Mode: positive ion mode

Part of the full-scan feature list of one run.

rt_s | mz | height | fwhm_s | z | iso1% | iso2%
1038 | 651.660 | 4.2e1 | 6 | - | - | -
1038 | 702.415 | 4.1e1 | 4 | - | - | -
1038 | 573.505 | 3.8e1 | 5 | - | - | -
1038 | 587.520 | 3.3e1 | 4 | - | - | -
1038 | 498.498 | 2.7e1 | 2 | - | - | -
1038 | 1347.857 | 2.2e1 | 4 | - | - | -
1038 | 1371.957 | 1.5e1 | 3 | - | - | -
1038 | 628.578 | 5.1e1 | 3 | - | - | -
1038 | 738.537 | 2.9e1 | 5 | - | - | -
1038 | 494.454 | 2.8e1 | 3 | - | - | -
1038 | 722.498 | 2.1e1 | 5 | - | - | -
1039 | 519.466 | 2.5e1 | 4 | - | - | -
1039 | 510.484 | 4.3e1 | 4 | - | - | -
1039 | 546.489 | 3.6e1 | 6 | - | - | -
1039 | 496.476 | 3.5e1 | 9 | - | - | -
1039 | 391.284 | 2.7e1 | 10 | - | - | -
1039 | 742.703 | 2.2e1 | 6 | - | - | -
1039 | 480.436 | 2.1e1 | 5 | - | - | -
1039 | 512.403 | 1.6e1 | 3 | - | - | -
1039 | 358.255 | 1.4e1 | 4 | - | - | -
1040 | 600.532 | 5.3e1 | 6 | - | - | -
1040 | 702.675 | 4.6e1 | 4 | - | - | -
1040 | 541.529 | 2.5e1 | 3 | - | - | -
1040 | 304.966 | 1.3e1 | 7 | - | - | -
1040 | 522.495 | 4.4e1 | 14 | - | - | -
1040 | 534.488 | 4.4e1 | 7 | - | - | -
1040 | 542.559 | 2.4e1 | 4 | - | - | -
1040 | 543.439 | 1.8e1 | 2 | - | - | -
1041 | 635.624 | 5.2e1 | 6 | - | - | -
1041 | 633.599 | 4.9e1 | 4 | - | - | -
1041 | 737.531 | 4.4e1 | 4 | - | - | -
1041 | 380.331 | 2.4e1 | 4 | - | - | -
1041 | 733.552 | 2.3e1 | 6 | - | - | -
1041 | 653.575 | 2.7e1 | 4 | - | - | -
1042 | 506.460 | 3.3e1 | 5 | - | - | -
1042 | 584.493 | 3.1e1 | 10 | - | - | -
1042 | 532.468 | 2.7e1 | 4 | - | - | -
1042 | 484.384 | 2.5e1 | 6 | - | - | -
1042 | 627.550 | 4.2e1 | 3 | - | - | -
1042 | 583.591 | 4.2e1 | 9 | - | - | -
